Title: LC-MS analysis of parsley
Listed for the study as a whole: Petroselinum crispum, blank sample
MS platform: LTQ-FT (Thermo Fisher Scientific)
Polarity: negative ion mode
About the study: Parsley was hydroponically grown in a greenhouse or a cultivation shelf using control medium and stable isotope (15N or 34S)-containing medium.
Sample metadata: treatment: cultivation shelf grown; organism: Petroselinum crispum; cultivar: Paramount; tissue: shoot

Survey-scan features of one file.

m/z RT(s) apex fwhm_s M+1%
1197.426 3099 4.5e4 9 61
1101.274 3099 3.2e4 15 52
552.753 3100 4.3e4 12 -
1105.495 3100 3.5e4 21 -
979.311 3100 3.2e4 15 46
1071.430 3102 7.0e4 14 65
1076.395 3102 3.0e4 14 -
837.376 3102 2.7e4 17 56
751.211 3102 2.5e4 20 51
591.265 3102 2.2e4 13 -
423.213 3102 2.2e4 7 -
865.371 3103 7.6e4 14 46
469.218 3103 7.6e4 20 24
747.096 3103 5.1e4 21 -
748.650 3103 5.0e4 22 -
881.366 3103 4.6e4 16 50
614.162 3103 4.2e4 9 -
675.755 3103 3.8e4 25 -
690.932 3103 3.7e4 15 -
674.488 3103 3.4e4 18 -
941.330 3103 3.3e4 20 39
671.970 3103 2.8e4 18 -
480.495 3103 2.7e4 17 -
552.744 3103 2.7e4 20 -
1029.383 3103 2.6e4 12 -
518.093 3103 2.6e4 21 -
789.634 3103 2.5e4 12 -
560.763 3103 2.4e4 21 -
900.366 3103 2.4e4 18 -
1001.445 3103 2.3e4 13 60
291.181 3105 8.0e4 14 -
705.203 3105 5.9e4 29 40
1103.384 3105 5.2e4 20 54
677.026 3105 5.1e4 22 -
847.455 3105 4.2e4 14 61
673.227 3105 4.2e4 20 -
614.148 3105 3.8e4 15 -
690.916 3105 3.8e4 9 -
507.209 3105 3.5e4 12 -
483.074 3105 3.4e4 21 -
1348.942 3105 3.4e4 18 -
483.724 3105 3.2e4 20 -
909.471 3105 3.0e4 21 -
520.717 3105 2.7e4 21 48
561.638 3105 2.5e4 20 -
450.507 3105 2.4e4 22 -
562.515 3105 2.4e4 20 -
1153.269 3105 2.3e4 9 57
511.239 3105 2.2e4 15 -
557.245 3106 9.6e4 18 25
962.256 3106 7.1e4 22 -
967.429 3106 5.9e4 22 -
614.175 3106 5.9e4 20 -
691.151 3106 5.5e4 24 47
959.691 3106 5.4e4 22 -
561.200 3106 5.4e4 20 -
562.076 3106 5.3e4 21 -
690.946 3106 4.9e4 20 -
552.760 3106 4.3e4 24 -
563.837 3106 4.3e4 20 -
610.572 3106 3.9e4 21 -
518.467 3106 3.3e4 22 -
479.854 3106 3.2e4 21 -
845.085 3106 3.1e4 21 -
513.255 3106 2.8e4 15 -
559.455 3106 2.8e4 24 -
564.722 3106 2.6e4 17 -
966.131 3106 2.5e4 21 -
517.349 3106 2.5e4 17 -
345.479 3106 2.5e4 11 -
527.235 3106 2.4e4 18 -
843.105 3108 9.9e4 20 -
562.955 3108 8.1e4 21 -
614.744 3108 7.6e4 21 -
964.836 3108 7.5e4 21 -
612.651 3108 7.4e4 21 -
517.721 3108 7.1e4 21 -
519.215 3108 6.4e4 20 36
516.977 3108 6.3e4 21 -
883.432 3108 6.2e4 17 59
560.326 3108 6.1e4 21 -
1120.628 3108 5.2e4 22 -
481.137 3108 5.0e4 20 -
1124.129 3108 5.0e4 20 -
690.958 3108 4.6e4 11 -
847.074 3108 4.6e4 20 -
1127.650 3108 4.4e4 20 -
614.186 3108 4.2e4 15 -
846.078 3108 4.2e4 20 -
518.840 3108 4.2e4 20 -
1122.376 3108 3.9e4 20 -
1125.886 3108 3.9e4 20 -
552.767 3108 3.9e4 12 -
839.174 3108 3.7e4 21 -
1343.904 3108 3.4e4 15 -
543.172 3108 3.3e4 17 -
1354.017 3108 3.2e4 20 -
841.135 3108 3.2e4 20 -
482.104 3108 3.1e4 21 -
613.695 3108 3.1e4 22 -
789.661 3108 3.0e4 15 -
615.796 3108 2.9e4 22 -
519.589 3108 2.6e4 21 -
502.509 3108 2.4e4 18 -
482.427 3108 2.4e4 22 -
711.326 3108 2.3e4 22 37
480.815 3108 2.2e4 15 -
843.423 3108 2.2e4 11 -
751.778 3108 2.2e4 23 -
1129.420 3108 2.2e4 21 -
723.417 3108 2.1e4 24 -
789.648 3110 3.8e4 21 -
1381.851 3110 3.8e4 21 -
851.392 3110 2.7e4 12 -
520.341 3110 2.2e4 21 -
1137.574 3111 3.6e4 9 68
579.219 3111 2.5e4 6 -
1043.232 3114 5.6e4 13 63
933.471 3116 2.8e4 9 43
1143.452 3117 4.7e4 15 64
851.356 3117 4.6e4 25 47
1159.469 3117 4.5e4 10 45
789.282 3117 4.4e4 15 34
961.242 3117 3.8e4 12 -
697.271 3118 2.9e4 17 46
1027.461 3120 7.9e4 10 56
845.382 3120 5.8e4 10 47
181.071 3120 2.2e4 49 -
1097.373 3121 3.4e4 19 74
1167.452 3121 2.3e4 11 68
1141.401 3123 3.0e4 15 61
510.219 3124 4.2e4 19 -
875.356 3124 3.9e4 15 46
557.188 3126 2.8e4 13 21
649.177 3128 7.0e4 14 32
383.135 3128 5.3e4 19 22
1207.281 3128 2.8e4 23 74
603.135 3129 4.2e4 17 56
991.252 3129 2.8e4 16 55
573.255 3131 2.4e4 36 -
699.250 3135 3.9e4 18 45
591.339 3135 2.2e4 14 41
709.162 3137 3.8e4 14 34
625.271 3139 4.4e4 39 32
687.286 3139 3.3e4 15 28
413.145 3139 2.2e4 17 23
527.243 3141 2.8e4 15 26
481.229 3144 6.9e4 33 21
781.198 3144 5.3e4 16 39
685.380 3146 2.9e4 27 -
577.287 3146 2.7e4 24 36
577.231 3148 5.9e4 14 27
567.230 3148 3.8e4 40 24
779.204 3155 6.4e4 18 39
919.288 3155 2.9e4 19 39
751.188 3158 3.6e4 16 44
625.235 3165 3.5e4 20 27
681.167 3165 2.8e4 16 33
781.219 3167 4.6e4 16 35
635.162 3167 2.6e4 20 28
749.229 3169 6.0e4 16 33
447.224 3169 4.9e4 16 29
718.175 3171 4.0e4 18 85
781.198 3171 3.0e4 20 44
510.219 3171 2.2e4 16 26
613.250 3178 4.1e4 18 42
863.334 3178 3.0e4 16 43
775.303 3180 8.1e4 14 39
719.219 3182 2.4e4 18 46
855.199 3185 2.8e4 18 39
701.266 3185 2.6e4 16 33
849.246 3189 4.2e4 16 40
567.229 3189 3.8e4 20 28
541.250 3192 9.2e4 16 26
631.224 3192 8.8e4 14 39
993.362 3192 3.7e4 16 51
583.167 3192 3.1e4 16 28
535.240 3192 3.1e4 16 32
579.229 3192 2.8e4 16 28
771.380 3192 2.2e4 20 44
589.156 3196 4.6e4 15 30
645.256 3196 4.2e4 15 31
495.245 3199 3.4e4 19 26
509.166 3199 2.4e4 15 -
423.223 3201 7.6e4 15 20
507.151 3201 2.7e4 17 24
471.130 3205 5.0e4 30 27
631.167 3205 4.1e4 25 35
1041.289 3205 2.4e4 12 47
685.380 3207 3.6e4 16 46
481.229 3209 4.0e4 16 28
623.198 3209 2.6e4 20 40
613.250 3211 8.7e4 12 31
529.135 3213 3.9e4 25 29
991.346 3215 2.2e4 19 55
815.276 3217 4.9e4 17 40
637.271 3217 2.3e4 17 26
574.128 3219 6.7e4 25 14
803.204 3221 1.1e5 19 39
631.224 3223 3.8e4 15 35
